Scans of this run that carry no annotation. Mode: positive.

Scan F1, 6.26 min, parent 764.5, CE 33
729.6, 100;
423.6, 31;
405.2, 19;
507.3, 18;
325.4, 17;
387.4, 15;
744.8, 15;
508.4, 13;
746.9, 13;
307.3, 12;
422.9, 11;
495.6, 10;
747.7, 9;
369.3, 9;
509.6, 9;
392.8, 9;
556.5, 8;
640.7, 8;
566.6, 8;
485.3, 7;
371.8, 7;
582.8, 7

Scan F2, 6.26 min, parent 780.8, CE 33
745.5, 100;
500.6, 88;
763.0, 76;
481.5, 73;
502.6, 58;
523.1, 58;
535.8, 57;
761.7, 56;
744.1, 54;
509.7, 49;
507.5, 48;
520.5, 45;
519.8, 44;
482.5, 42;
483.5, 39;
518.4, 31;
640.3, 31;
501.5, 28;
599.7, 25;
425.6, 24;
495.5, 23;
733.4, 22

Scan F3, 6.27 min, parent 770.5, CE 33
589.7, 100;
590.6, 56;
571.6, 23;
572.7, 15;
335.4, 8;
337.5, 6;
733.6, 5;
311.3, 5;
463.5, 4;
309.4, 3;
734.7, 2;
336.5, 2;
751.4, 2;
519.6, 2;
338.5, 2;
591.7, 1;
312.5, 1;
491.6, 1

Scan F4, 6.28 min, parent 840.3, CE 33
489.6, 100;
529.5, 52;
633.7, 43;
821.7, 40;
673.7, 37;
565.6, 33;
771.6, 30;
518.5, 27;
820.8, 27;
822.6, 26;
517.4, 26;
335.4, 23;
519.5, 22;
803.8, 21;
613.6, 20;
793.7, 18;
561.7, 18;
651.5, 16;
691.5, 16;
537.7, 15;
373.5, 14;
557.7, 14

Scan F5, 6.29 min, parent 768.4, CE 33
589.6, 100;
571.7, 28;
335.4, 12;
311.3, 8;
733.7, 5;
337.5, 3;
309.4, 1;
751.2, 1;
577.8, 1

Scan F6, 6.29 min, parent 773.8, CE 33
495.4, 100;
519.6, 54;
493.4, 23;
496.4, 19;
520.5, 11;
521.6, 7;
522.5, 3;
491.4, 3;
523.5, 1

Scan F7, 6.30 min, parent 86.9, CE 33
86.9, 100;
86.1, 6

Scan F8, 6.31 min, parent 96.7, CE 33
96.9, 100;
68.9, 1

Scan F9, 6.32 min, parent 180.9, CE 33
133.9, 100;
163.0, 81;
132.9, 74;
149.0, 31;
135.0, 19;
162.0, 13;
132.1, 9;
148.0, 9;
163.9, 4;
165.7, 4;
160.9, 3;
145.0, 3;
152.1, 2;
179.2, 2;
153.1, 2;
166.9, 1

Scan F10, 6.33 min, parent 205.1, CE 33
187.1, 100;
186.1, 68;
170.0, 31;
169.1, 12;
148.9, 6;
188.1, 5;
173.0, 2;
159.1, 2;
172.1, 2;
168.4, 1

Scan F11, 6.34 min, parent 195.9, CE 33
164.1, 100;
163.3, 20;
181.6, 6;
178.1, 4;
177.1, 3;
179.1, 2;
167.1, 1

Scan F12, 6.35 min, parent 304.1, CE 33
287.0, 100;
286.3, 26;
199.1, 25;
272.0, 5;
285.4, 5;
270.9, 5;
288.8, 3;
111.1, 3;
289.9, 2

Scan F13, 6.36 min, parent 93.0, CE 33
93.0, 100;
61.0, 24;
80.9, 2;
90.7, 1

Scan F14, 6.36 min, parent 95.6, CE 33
95.9, 100;
94.9, 92

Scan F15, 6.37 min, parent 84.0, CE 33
83.8, 100;
82.9, 2

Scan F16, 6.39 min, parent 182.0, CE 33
150.0, 100;
134.1, 79;
133.1, 38;
135.0, 31;
167.8, 29;
149.1, 16;
163.0, 13;
164.0, 9;
136.1, 4;
165.0, 3;
162.0, 3;
160.8, 2

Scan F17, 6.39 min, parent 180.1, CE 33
163.1, 100;
133.0, 64;
134.0, 51;
162.2, 14;
131.9, 14;
148.0, 12;
135.1, 12;
161.1, 8;
151.1, 5;
147.0, 4;
166.0, 3;
152.1, 3;
144.9, 3;
180.0, 2;
160.1, 1;
123.0, 1;
104.8, 1;
137.1, 1;
136.1, 1;
165.2, 1

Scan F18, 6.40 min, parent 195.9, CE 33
164.1, 100;
163.4, 13;
181.5, 5;
177.1, 1;
179.0, 1

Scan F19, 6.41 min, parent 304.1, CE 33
286.9, 100;
199.1, 21;
285.9, 9;
272.0, 3;
111.0, 2;
271.1, 2;
289.8, 2;
288.7, 1

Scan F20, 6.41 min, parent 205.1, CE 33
187.1, 100;
186.0, 81;
170.1, 27;
169.0, 12;
148.9, 10;
188.0, 6;
159.0, 4;
172.1, 2;
173.1, 2;
174.1, 1;
135.1, 1;
175.2, 1

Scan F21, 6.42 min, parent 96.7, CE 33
96.9, 100;
69.0, 1

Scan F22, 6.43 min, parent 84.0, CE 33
83.9, 100

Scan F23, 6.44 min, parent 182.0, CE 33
134.1, 100;
133.1, 50;
135.1, 41;
149.9, 41;
163.0, 9;
167.9, 9;
164.1, 8;
148.9, 7;
136.0, 6;
162.1, 3;
165.1, 3;
161.0, 2;
104.9, 2;
153.0, 1;
180.1, 1;
166.9, 1

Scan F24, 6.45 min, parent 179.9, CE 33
163.0, 100;
133.0, 56;
134.1, 29;
135.0, 22;
132.0, 19;
162.1, 12;
161.0, 8;
147.9, 7;
151.0, 7;
152.0, 4;
146.9, 3;
145.0, 3;
180.2, 3;
166.0, 2;
123.1, 2;
137.2, 2;
138.1, 1;
104.8, 1;
144.2, 1;
160.0, 1

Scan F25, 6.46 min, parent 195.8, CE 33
163.9, 100;
163.2, 12;
181.7, 5;
178.0, 2;
177.0, 2;
179.0, 1

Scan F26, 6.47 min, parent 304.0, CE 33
286.9, 100;
199.0, 22;
286.2, 12;
272.0, 3;
285.3, 3;
111.0, 2;
289.7, 2;
271.0, 2;
288.8, 1

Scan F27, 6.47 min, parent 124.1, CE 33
106.9, 100;
123.9, 76;
106.2, 8;
67.9, 5;
95.0, 3;
57.0, 1;
80.9, 1;
78.8, 1

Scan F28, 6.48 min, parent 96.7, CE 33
97.0, 100;
68.9, 1

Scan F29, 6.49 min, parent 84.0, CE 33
83.8, 100

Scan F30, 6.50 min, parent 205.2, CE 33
187.0, 100;
186.1, 74;
170.1, 27;
149.0, 16;
169.0, 11;
188.0, 8;
174.0, 5;
158.9, 5;
173.0, 3;
171.9, 2;
135.0, 1;
95.0, 1;
108.9, 1;
177.0, 1;
176.1, 1;
161.1, 1;
191.8, 1;
178.1, 1

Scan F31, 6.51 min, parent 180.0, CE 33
163.0, 100;
133.0, 61;
134.0, 42;
131.9, 15;
162.2, 15;
135.0, 12;
161.0, 8;
147.0, 6;
151.0, 6;
148.0, 5;
152.0, 3;
123.0, 2;
180.2, 2;
137.2, 2;
145.0, 1;
150.2, 1;
136.1, 1;
166.0, 1

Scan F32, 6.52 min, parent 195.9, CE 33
163.9, 100;
181.7, 4;
181.1, 1;
177.0, 1;
177.9, 1;
179.1, 1

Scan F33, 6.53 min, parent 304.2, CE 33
286.9, 100;
286.3, 22;
199.1, 20;
271.9, 2;
111.0, 2

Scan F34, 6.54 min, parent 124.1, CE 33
106.9, 100;
123.9, 61;
67.9, 6;
106.1, 6;
94.9, 3;
79.0, 1

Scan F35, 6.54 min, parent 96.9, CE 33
96.9, 100;
69.0, 1

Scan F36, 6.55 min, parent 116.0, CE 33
83.8, 100;
116.0, 97;
96.9, 21;
86.9, 7;
70.0, 7;
87.9, 4;
97.9, 4;
68.9, 3;
72.8, 3;
98.9, 2;
56.0, 2;
74.0, 1;
56.9, 1

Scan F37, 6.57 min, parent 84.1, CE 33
83.9, 100;
83.1, 3

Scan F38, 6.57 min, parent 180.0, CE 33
163.0, 100;
133.0, 69;
134.0, 52;
132.0, 19;
135.1, 15;
162.0, 13;
160.8, 8;
151.0, 6;
148.0, 4;
152.0, 3;
180.0, 3;
147.0, 3;
145.0, 2;
123.0, 2;
136.1, 2;
146.4, 1;
137.2, 1;
104.8, 1

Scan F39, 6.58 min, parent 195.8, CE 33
164.0, 100;
163.1, 7;
181.6, 5;
177.2, 2;
178.1, 1;
179.2, 1

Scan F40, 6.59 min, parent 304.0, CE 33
286.8, 100;
199.0, 21;
286.2, 10;
285.4, 2;
270.9, 2;
272.0, 2;
111.1, 2;
287.5, 2;
289.9, 1

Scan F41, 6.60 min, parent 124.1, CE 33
106.9, 100;
123.9, 82;
67.9, 5;
95.0, 3;
57.0, 2;
78.8, 1;
80.9, 1

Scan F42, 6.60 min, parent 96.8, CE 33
97.0, 100;
79.0, 1

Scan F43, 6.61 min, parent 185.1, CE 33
167.1, 100;
166.1, 39;
168.0, 32;
110.1, 24;
149.0, 11;
139.0, 9;
157.1, 8;
153.1, 7;
152.0, 7;
138.0, 6;
165.4, 4;
155.8, 4;
150.1, 4;
153.9, 3;
148.0, 2;
109.0, 2;
111.1, 2;
170.0, 2;
142.9, 2;
96.9, 2;
125.0, 2;
141.0, 1

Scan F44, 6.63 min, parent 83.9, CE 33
83.9, 100;
82.9, 3

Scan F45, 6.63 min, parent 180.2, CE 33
163.1, 100;
134.1, 85;
133.0, 80;
135.1, 19;
132.1, 18;
162.1, 14;
161.0, 6;
151.0, 4;
180.0, 3;
146.9, 3;
148.0, 3;
144.9, 3;
123.0, 2;
152.0, 2;
137.0, 1;
136.0, 1;
148.9, 1

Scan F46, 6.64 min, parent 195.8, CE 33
163.9, 100;
163.3, 15;
181.7, 6;
177.1, 2;
178.0, 2;
179.0, 1

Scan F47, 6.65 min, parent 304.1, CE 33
287.1, 100;
286.4, 48;
199.1, 27;
110.9, 3;
272.1, 2;
271.1, 2

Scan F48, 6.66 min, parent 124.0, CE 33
106.9, 100;
123.9, 76;
67.8, 6;
106.1, 5;
95.0, 3;
78.9, 2;
57.0, 1;
81.0, 1;
104.8, 1

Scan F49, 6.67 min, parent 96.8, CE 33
97.0, 100;
55.0, 1;
69.0, 1

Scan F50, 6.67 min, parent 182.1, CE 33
134.0, 100;
133.0, 48;
135.0, 40;
163.9, 6;
163.0, 6;
150.0, 6;
136.0, 6;
149.0, 5;
165.0, 3;
162.0, 3;
161.0, 2;
167.8, 2;
105.0, 1;
153.1, 1

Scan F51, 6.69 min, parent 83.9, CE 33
83.8, 100;
83.1, 9

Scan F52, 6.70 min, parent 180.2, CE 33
134.0, 100;
163.1, 96;
133.0, 84;
135.0, 24;
132.1, 19;
162.0, 14;
161.0, 8;
150.9, 4;
146.9, 4;
122.9, 4;
148.0, 3;
144.9, 2;
151.9, 2;
180.1, 2;
160.0, 1;
136.0, 1;
148.9, 1;
136.9, 1;
131.2, 1

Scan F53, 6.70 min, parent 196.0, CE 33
163.8, 100;
181.8, 4;
177.2, 2;
178.1, 2;
179.0, 2

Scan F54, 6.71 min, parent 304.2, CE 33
286.8, 100;
199.0, 17;
285.4, 4;
111.1, 2;
272.0, 1

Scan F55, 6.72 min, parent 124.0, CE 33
106.9, 100;
123.9, 70;
106.2, 8;
68.0, 4;
94.8, 3;
56.9, 1;
78.7, 1

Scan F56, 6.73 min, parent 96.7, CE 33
96.8, 100;
78.9, 1

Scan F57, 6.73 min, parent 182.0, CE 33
133.9, 100;
133.0, 51;
135.0, 40;
164.1, 8;
163.1, 7;
149.0, 6;
136.1, 5;
149.9, 4;
162.1, 4;
165.0, 3;
161.1, 2;
180.1, 1;
153.0, 1

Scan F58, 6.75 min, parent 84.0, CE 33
83.8, 100

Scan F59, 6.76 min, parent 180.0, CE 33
163.1, 100;
133.0, 67;
134.0, 47;
162.0, 14;
135.1, 14;
132.0, 12;
161.0, 9;
146.8, 7;
151.0, 5;
147.9, 4;
152.0, 3;
180.1, 3;
123.1, 2;
145.0, 2;
136.9, 2;
153.1, 1;
178.2, 1;
136.0, 1;
165.0, 1

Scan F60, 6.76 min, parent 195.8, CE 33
164.0, 100;
163.2, 14;
181.6, 6;
177.1, 4;
178.1, 3;
179.1, 2

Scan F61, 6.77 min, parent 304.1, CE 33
286.8, 100;
198.9, 21;
285.3, 2;
111.0, 2;
271.9, 1

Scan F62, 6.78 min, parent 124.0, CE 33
106.9, 100;
123.9, 59;
106.1, 6;
67.9, 5;
94.8, 2;
78.9, 1;
56.9, 1

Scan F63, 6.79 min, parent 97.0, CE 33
96.9, 100;
78.9, 2;
69.0, 1

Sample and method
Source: Nicotiana tabacum
Run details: method: LC-MS positive ion mode, Thermo LTQ; material: leaf; strain: White Burley
Data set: M-CMV infected Nicotiana tabacum
Accession: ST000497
